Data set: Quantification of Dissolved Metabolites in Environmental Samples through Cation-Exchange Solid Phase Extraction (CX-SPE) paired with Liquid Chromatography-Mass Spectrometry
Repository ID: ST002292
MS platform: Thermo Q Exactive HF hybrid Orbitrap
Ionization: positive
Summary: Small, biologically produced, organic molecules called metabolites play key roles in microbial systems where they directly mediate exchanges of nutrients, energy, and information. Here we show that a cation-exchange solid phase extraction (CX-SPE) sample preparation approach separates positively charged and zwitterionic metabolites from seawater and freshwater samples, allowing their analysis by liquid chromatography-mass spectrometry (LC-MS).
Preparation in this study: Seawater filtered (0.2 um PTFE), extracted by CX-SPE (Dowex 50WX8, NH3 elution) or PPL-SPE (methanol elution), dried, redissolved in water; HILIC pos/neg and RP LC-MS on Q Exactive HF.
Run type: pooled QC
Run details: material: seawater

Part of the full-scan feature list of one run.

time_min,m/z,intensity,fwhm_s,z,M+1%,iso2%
2.29,170.118,2.7e5,20,-,-,-
2.29,129.102,2.4e5,4,-,-,-
2.29,114.103,2.2e5,4,-,-,-
2.29,103.087,1.9e5,6,-,-,-
2.29,188.128,1.9e5,8,-,-,-
2.29,140.082,1.6e5,4,-,-,-
2.31,95.061,3.0e6,107,-,-,-
2.31,171.113,2.4e6,556,1,9,-
2.31,298.097,1.3e6,19,1,11,4
2.31,250.051,4.2e5,35,1,7,8
2.31,138.055,2.9e5,8,-,-,-
2.31,60.058,2.8e5,198,-,-,-
2.31,225.207,2.1e5,47,1,15,-
2.31,213.094,1.6e5,36,-,-,-
2.32,445.165,7.3e5,32,1,18,8
2.35,96.064,1.7e5,52,-,-,-
2.40,104.071,5.3e5,301,1,5,-
2.54,96.045,8.0e5,12,1,5,-
2.54,172.076,6.7e5,31,1,14,-
2.64,125.082,3.1e5,7,-,-,-
2.64,382.130,1.9e5,174,-,-,-
2.65,202.180,3.9e5,21,1,14,-
2.67,128.954,1.9e5,38,-,-,-
2.68,340.083,2.5e5,191,-,-,-
2.68,146.060,1.7e5,23,1,13,-
2.78,309.041,2.5e6,187,-,-,-
2.78,123.056,6.3e5,18,1,7,-
2.78,91.030,3.2e5,28,-,-,-
2.84,97.040,2.8e5,7,-,-,-
2.87,370.963,3.2e5,18,-,-,-
2.87,444.380,1.8e5,346,-,-,-
2.89,144.982,4.0e6,12,1,4,44
2.89,411.989,1.5e6,17,1,6,43
2.89,429.016,1.3e6,18,1,7,44
2.89,233.915,1.2e6,7,1,6,88
2.89,162.009,9.9e5,13,1,4,44
2.89,250.942,8.7e5,8,1,5,89
2.89,353.936,6.3e5,16,1,5,46
2.89,456.027,5.3e5,21,1,11,44
2.89,97.040,3.5e5,7,-,-,-
2.89,397.974,3.1e5,18,-,-,-
2.89,500.922,2.7e5,9,-,-,-
2.89,502.921,2.5e5,8,-,-,-
2.89,179.035,2.3e5,16,-,-,-
2.89,237.911,2.3e5,7,-,-,-
2.89,324.846,2.1e5,6,-,-,-
2.89,147.055,1.9e5,36,-,-,-
2.89,254.938,1.9e5,7,-,-,-
2.89,322.848,1.7e5,6,-,-,-
2.89,149.014,1.6e5,15,-,-,-
2.90,258.087,9.6e5,7,1,5,4
2.90,185.945,2.0e5,9,-,-,-
2.90,341.872,1.9e5,7,-,-,-
2.90,678.997,1.6e5,22,-,-,-
2.92,96.045,5.4e5,17,1,7,-
2.92,176.034,1.6e5,7,-,-,-
2.95,130.086,2.1e5,35,-,-,-
3.00,69.045,2.8e5,11,-,-,-
3.04,125.082,4.2e5,44,-,-,-
3.04,124.040,2.7e5,6,-,-,-
3.07,167.093,6.9e5,28,-,-,-
3.09,120.056,4.0e5,15,1,7,-
3.22,239.176,7.5e5,34,-,-,-
3.25,100.076,2.4e5,88,-,-,-
3.36,139.050,2.1e5,46,-,-,-
3.37,140.082,3.5e5,19,1,8,-
3.47,121.040,2.9e5,42,-,-,-
3.48,150.078,5.0e6,18,1,7,-
3.48,458.111,2.0e5,17,1,15,-
3.55,120.056,4.6e5,15,1,8,-
3.65,91.030,3.3e5,59,-,-,-
3.67,171.084,3.1e6,14,1,8,1
3.67,153.074,2.0e6,14,1,8,-
3.72,136.062,2.8e5,16,-,-,-
3.73,176.001,1.6e5,5,-,-,-
3.75,172.091,1.9e5,9,-,-,-
3.76,124.040,1.4e6,44,-,-,-
3.76,252.109,8.0e5,26,1,12,-
3.78,136.062,2.8e5,15,-,-,-
3.84,75.056,3.3e5,250,-,-,-
3.88,114.092,2.3e5,90,-,-,-
3.89,116.071,2.8e6,19,1,6,-
3.89,150.113,1.6e6,5,1,6,-
3.89,98.061,1.6e5,20,-,-,-
3.91,166.123,1.3e7,6,1,11,-
3.91,121.065,2.5e6,6,1,8,-
3.91,111.092,4.0e5,6,-,-,-
3.91,474.157,2.7e5,5,1,20,-
3.91,91.055,2.3e5,6,-,-,-
3.91,103.055,2.3e5,6,-,-,-
4.11,274.274,2.2e5,451,-,-,-
4.14,110.060,2.3e5,27,1,7,-
4.27,88.076,5.3e5,16,1,6,-
4.27,87.092,3.0e5,4,-,-,-
4.39,75.056,2.7e5,9,-,-,-
4.46,272.970,1.9e5,280,-,-,-
4.50,367.094,1.2e7,202,1,6,-
4.50,100.076,2.1e5,186,-,-,-
4.60,130.159,5.1e5,41,1,9,-
4.64,383.153,1.8e5,35,1,18,-
4.68,112.062,1.6e5,15,-,-,-
4.77,87.056,2.3e5,84,-,-,-
4.82,273.089,5.1e5,28,-,-,-
4.83,75.056,2.9e5,11,-,-,-
4.88,232.154,5.8e6,54,1,11,1
4.88,268.104,1.5e6,28,1,11,1
4.91,60.058,2.4e5,101,-,-,-
4.94,120.081,2.2e5,26,-,-,-
4.99,75.056,2.8e5,24,-,-,-
5.02,120.081,1.9e5,18,-,-,-
5.07,136.062,5.8e6,19,1,5,-
5.07,87.056,2.3e5,62,-,-,-
5.08,96.045,1.4e7,17,1,6,-
5.12,166.080,1.6e5,26,-,-,-
5.19,92.037,3.0e6,735,-,-,-
5.19,91.030,3.3e5,100,-,-,-
5.30,296.046,7.3e5,226,-,-,-
5.32,257.153,2.3e5,38,-,-,-
5.39,383.218,3.7e5,281,-,-,-
5.41,116.107,1.8e5,18,-,-,-
5.42,75.056,2.5e5,19,-,-,-
5.52,107.967,5.5e5,45,-,-,-
5.56,276.196,2.5e5,280,-,-,-
5.58,404.033,1.9e5,45,-,-,-
5.59,319.055,4.2e5,50,-,-,-
5.59,314.092,2.2e5,34,1,12,-
5.59,400.244,2.0e5,269,-,-,-
5.66,250.988,3.4e6,213,-,-,-
5.66,180.109,5.6e5,45,-,-,-
5.67,265.004,3.2e5,49,-,-,-
5.67,268.014,2.0e5,69,-,-,-
5.69,117.114,9.5e5,46,-,-,-
5.69,104.071,4.4e5,40,-,-,-
5.69,339.345,1.7e5,49,-,-,-
5.70,120.081,8.3e5,9,1,9,-
5.70,166.086,7.8e5,11,1,10,-
5.70,105.045,1.6e5,8,-,-,-
5.72,166.080,3.2e5,5,1,10,-
5.72,128.131,2.8e5,7,1,8,-
5.73,174.137,3.9e5,8,1,9,-
5.79,136.051,1.6e5,18,-,-,-
5.89,91.030,3.2e5,23,-,-,-
5.93,104.071,4.1e5,14,-,-,-
5.96,75.056,2.5e5,10,-,-,-
5.99,143.083,9.7e5,16,1,7,-
5.99,138.055,8.7e5,25,1,8,-
5.99,85.077,2.6e5,4,-,-,-
5.99,140.068,1.6e5,26,-,-,-
6.06,126.066,3.4e6,19,1,6,-
6.07,141.074,4.1e7,25,1,4,2
6.07,142.080,1.2e7,26,1,8,-
6.07,200.134,1.1e6,25,1,12,-
6.07,184.119,4.4e5,19,1,10,-
6.09,199.127,3.7e6,25,-,-,-
6.09,97.084,8.4e5,25,1,6,2
6.09,98.091,2.7e5,25,1,7,-
6.11,91.030,3.5e5,143,-,-,-
6.19,75.056,2.5e5,13,-,-,-
6.36,61.040,4.4e5,12,-,-,-
6.38,218.139,2.1e6,41,1,11,1
6.46,412.390,1.7e5,4,-,-,-
6.47,75.056,2.7e5,23,-,-,-
6.50,124.087,8.9e5,291,-,-,-
6.50,87.092,8.3e5,4,-,-,-
6.50,73.077,7.7e5,4,-,-,-
6.50,101.071,7.1e5,4,-,-,-
6.50,98.072,5.1e5,4,-,-,-
6.50,125.082,4.6e5,226,-,-,-
6.50,111.092,4.1e5,4,-,-,-
6.50,85.077,2.1e5,4,-,-,-
6.62,139.050,2.0e5,15,-,-,-
6.65,445.165,6.2e5,62,1,17,10
6.65,188.092,1.9e5,24,-,-,-
6.79,75.056,2.8e5,15,-,-,-
6.79,130.159,2.6e5,60,-,-,-
6.80,225.207,2.0e5,114,-,-,-
6.83,457.069,1.6e5,19,1,19,-
6.85,245.981,2.6e5,15,-,-,-
6.85,318.123,2.5e5,13,1,11,-
6.85,287.007,2.0e5,14,-,-,-
6.90,137.046,3.3e6,17,1,6,-
6.90,423.183,4.9e5,204,-,-,-
6.90,75.056,3.0e5,9,-,-,-
6.94,87.092,1.9e5,6,-,-,-
6.96,86.097,2.3e5,16,-,-,-
6.98,132.102,8.2e5,14,1,7,-
6.99,127.073,1.6e5,81,-,-,-
7.01,109.076,2.3e5,108,-,-,-
7.01,159.028,1.7e5,11,-,-,-
7.07,118.123,3.0e5,18,1,7,-
7.07,204.044,2.8e5,23,1,8,-
7.09,144.102,1.9e6,19,1,8,-
7.13,75.056,3.0e5,25,-,-,-
7.16,330.060,2.8e5,31,-,-,-
7.20,125.082,2.9e5,6,-,-,-
7.20,77.080,1.7e5,18,-,-,-
7.24,76.076,5.0e6,19,-,-,-
7.24,127.073,3.6e6,14,1,3,-
7.26,384.110,2.8e5,18,1,8,-
7.32,150.058,2.9e5,12,-,-,-
7.35,112.051,3.4e6,11,1,4,-
7.35,170.104,2.1e5,12,-,-,-
7.35,134.033,1.6e5,11,-,-,-
7.37,117.049,1.4e6,11,1,3,1
7.38,87.092,5.6e5,4,-,-,-
7.38,87.056,2.1e5,119,-,-,-
7.40,125.082,3.1e5,43,-,-,-
7.43,186.124,1.2e6,204,-,-,-
7.43,132.102,7.4e5,13,1,8,-
7.43,86.097,3.1e5,12,1,6,-
7.43,133.099,2.8e5,12,-,-,-
7.45,130.086,3.4e5,17,-,-,-
7.55,213.123,4.4e5,200,-,-,-
7.55,119.992,1.9e5,17,-,-,-
7.60,180.008,1.9e6,17,-,-,-
7.60,239.065,1.2e6,17,1,5,-
7.62,181.011,8.5e7,17,1,3,-
7.62,179.005,7.1e6,18,-,-,-
7.62,60.045,5.1e5,10,-,-,-
7.68,75.056,2.7e5,30,-,-,-
7.70,123.097,3.0e5,9,-,-,-
7.76,204.123,6.0e6,20,1,9,-
7.76,176.139,1.0e6,15,1,9,-
7.76,123.097,4.1e5,9,-,-,-
7.78,118.087,2.2e7,16,1,5,1
7.78,124.100,1.5e7,15,-,-,-
7.78,182.153,7.0e5,15,1,3,-
7.78,188.071,4.7e5,13,1,15,-
7.78,205.097,3.7e5,13,1,13,-
7.78,93.041,1.8e5,279,-,-,-
7.78,213.094,1.6e5,9,-,-,-
7.89,60.045,4.7e5,8,-,-,-
7.90,230.048,3.5e5,13,1,11,6
7.92,155.054,2.3e5,10,-,-,-
8.01,60.045,4.8e5,8,-,-,-
8.03,137.046,5.6e5,16,1,6,-
8.05,291.070,3.2e5,15,1,12,-
8.16,446.168,2.4e5,80,-,-,-
8.16,125.082,2.4e5,13,-,-,-
8.17,250.051,6.8e5,83,-,-,-
8.21,100.076,1.9e5,77,-,-,-
8.21,339.621,1.7e5,66,-,-,-
8.22,445.165,1.5e6,78,-,-,-
8.24,87.056,2.1e5,17,-,-,-
8.24,121.040,1.7e5,16,-,-,-
8.27,139.050,2.7e6,16,1,7,1
8.27,138.055,2.2e6,13,1,8,8
8.32,140.038,3.7e5,11,1,4,5
8.43,130.159,3.9e5,54,1,10,-
8.44,197.040,1.6e6,10,1,4,97
8.44,117.114,8.1e5,12,1,4,-
8.44,148.097,3.2e5,14,1,6,-
8.44,335.985,1.6e5,13,-,-,-
8.46,126.896,1.6e5,11,-,-,-
8.47,124.898,1.9e5,12,-,-,-
8.47,337.983,1.6e5,14,-,-,-
8.51,72.081,5.2e5,16,-,-,-
8.52,104.071,2.7e6,18,1,4,-
8.54,112.051,1.4e6,11,1,4,-
8.54,244.093,5.5e5,11,1,13,-
8.55,302.146,1.6e5,9,-,-,-
8.57,266.075,2.5e5,8,1,12,-
8.58,222.113,3.2e5,14,1,13,-
8.62,126.137,4.1e5,13,1,7,-
8.62,80.132,1.9e5,12,-,-,-
8.70,445.165,1.4e6,43,1,17,-
8.71,155.054,8.9e5,12,1,5,-
8.73,111.092,4.1e6,4,-,-,-
8.73,87.092,3.4e6,3,-,-,-
8.73,112.087,3.0e6,4,1,5,-
8.73,181.012,2.5e6,4,-,-,-
8.73,97.077,2.4e6,4,-,-,-
8.73,101.071,1.4e6,4,-,-,-
8.73,98.072,1.4e6,4,-,-,-
8.73,73.077,1.4e6,4,-,-,-
8.73,113.108,1.1e6,4,-,-,-
8.73,141.074,1.1e6,4,-,-,-
8.73,110.072,9.0e5,4,-,-,-
8.73,126.103,7.8e5,4,-,-,-
8.73,85.077,6.4e5,4,-,-,-
8.73,109.076,6.3e5,4,-,-,-
8.73,129.102,5.9e5,4,-,-,-
8.73,136.087,5.7e5,4,-,-,-
8.73,140.082,5.6e5,4,-,-,-
8.73,122.072,5.3e5,4,-,-,-
8.73,154.098,5.1e5,4,-,-,-
8.73,151.098,4.1e5,4,-,-,-
8.73,99.092,4.0e5,4,-,-,-
8.73,165.114,3.8e5,4,-,-,-
8.73,150.103,3.8e5,4,-,-,-
8.73,115.087,3.7e5,4,-,-,-
8.73,138.103,3.5e5,4,-,-,-
8.73,124.100,3.4e5,4,-,-,-
8.73,127.087,3.3e5,4,-,-,-
8.73,113.071,3.3e5,4,-,-,-
8.73,168.113,3.1e5,4,-,-,-
8.73,163.098,3.1e5,4,-,-,-
8.73,103.087,2.9e5,4,-,-,-
8.73,126.066,2.8e5,4,-,-,-
8.73,149.082,2.5e5,4,-,-,-
8.73,167.093,2.4e5,5,-,-,-
8.73,179.005,2.4e5,4,-,-,-
8.73,148.087,2.3e5,4,-,-,-
8.73,140.118,2.2e5,5,-,-,-
8.73,190.108,2.2e5,4,-,-,-
8.73,178.109,2.2e5,4,-,-,-
8.73,84.056,2.2e5,4,-,-,-
8.73,166.098,2.1e5,4,-,-,-
8.73,102.067,2.1e5,4,-,-,-
8.73,204.124,2.1e5,6,-,-,-
8.73,128.082,2.0e5,4,-,-,-
8.73,96.045,1.9e5,4,-,-,-
8.73,145.097,1.8e5,4,-,-,-
8.73,139.087,1.8e5,4,-,-,-
8.73,142.098,1.8e5,5,-,-,-
8.73,175.098,1.7e5,6,-,-,-
8.73,100.087,1.7e5,4,-,-,-
8.73,114.067,1.6e5,5,-,-,-
8.74,152.057,9.9e5,12,1,5,-
8.74,236.149,2.4e5,16,1,9,-
8.76,177.036,4.5e5,12,-,-,-
8.76,174.039,4.5e5,12,1,7,-
8.76,91.030,2.6e5,27,-,-,-
8.82,122.081,1.7e6,11,1,4,-
8.84,121.032,5.5e6,12,1,4,5
8.84,179.085,3.7e5,12,-,-,-
8.84,91.030,2.5e5,7,-,-,-
8.87,100.076,2.0e5,27,-,-,-
8.90,160.097,1.1e7,13,1,7,-
8.90,218.150,7.9e5,13,1,10,-
8.90,295.129,5.2e5,14,1,18,-
8.90,339.621,1.6e5,43,-,-,-
8.95,95.025,2.4e5,16,-,-,-
8.95,75.056,2.4e5,72,-,-,-
8.95,113.035,1.7e5,9,-,-,-
8.98,87.056,2.1e5,27,-,-,-
8.98,183.965,2.0e5,13,-,-,-
8.99,395.053,1.6e5,13,1,10,-
9.01,234.077,5.8e6,232,1,7,-
9.01,270.148,1.6e6,247,1,10,6
9.09,60.058,4.3e5,162,-,-,-
9.10,250.051,7.7e5,132,-,-,-
9.10,236.073,2.7e5,146,-,-,-
9.10,198.124,1.8e5,18,-,-,-
9.10,62.982,1.8e5,204,-,-,-
9.10,136.076,1.7e5,12,1,8,-
9.12,182.081,4.8e5,11,1,11,-
9.17,128.954,2.8e5,44,-,-,-
9.20,224.128,1.8e6,12,1,13,-
9.20,91.030,2.6e5,345,-,-,-
9.28,112.040,2.6e5,9,-,-,-
9.29,189.123,1.8e6,10,1,8,1
9.29,84.081,2.1e5,10,-,-,-
9.29,503.124,1.9e5,17,1,34,-
9.31,116.071,3.0e6,11,1,5,-
9.31,70.066,3.8e5,11,1,5,-
9.32,211.105,2.0e5,16,-,-,-
9.34,77.110,1.8e5,11,-,-,-
9.36,123.115,1.6e6,11,1,6,-
9.36,122.109,3.8e5,11,-,-,-
9.36,80.948,3.3e5,11,-,-,-
9.37,194.118,1.7e6,14,1,11,-
9.39,166.053,9.7e5,11,1,6,5
9.39,153.090,8.0e5,20,1,5,34
9.40,117.114,1.3e6,20,1,6,-
9.40,169.072,6.1e5,11,1,5,5
9.40,292.036,4.2e5,24,1,8,39
9.40,349.994,1.5e5,23,-,-,-
9.47,152.057,4.8e5,10,1,5,-
9.48,212.095,4.3e7,404,1,7,1
9.48,284.099,4.9e5,10,1,10,-
9.48,80.948,3.6e5,9,-,-,-
9.50,245.186,2.6e5,14,1,14,-
9.55,262.129,2.6e6,9,1,12,2
9.55,85.077,3.4e5,4,-,-,-
9.58,128.954,1.7e5,4,-,-,-
9.61,87.092,1.7e7,3,-,-,-
9.61,73.077,9.9e6,3,-,-,-
9.61,101.071,7.8e6,3,-,-,-
9.61,111.092,7.6e6,3,-,-,-
9.61,97.077,5.6e6,3,-,-,-
9.61,112.087,4.9e6,3,1,5,-
9.61,98.072,3.8e6,3,-,-,-
9.61,181.012,3.4e6,3,-,-,-
9.61,85.077,3.4e6,3,-,-,-
9.61,83.061,2.7e6,6,1,5,-
9.61,124.087,2.6e6,5,1,6,-
9.61,113.108,2.3e6,3,-,-,-
9.61,141.074,1.9e6,4,-,-,-
9.61,126.103,1.8e6,3,-,-,-
9.61,129.102,1.7e6,3,-,-,-
9.61,118.087,1.4e6,5,1,6,-
9.61,140.082,1.2e6,3,-,-,-
9.61,115.087,1.1e6,3,-,-,-
9.61,102.067,1.1e6,3,-,-,-
9.61,99.092,1.0e6,3,-,-,-
9.61,103.087,1.0e6,3,-,-,-
9.61,154.098,1.0e6,5,-,-,-
9.61,127.087,9.0e5,3,-,-,-
9.61,137.082,7.7e5,5,-,-,-
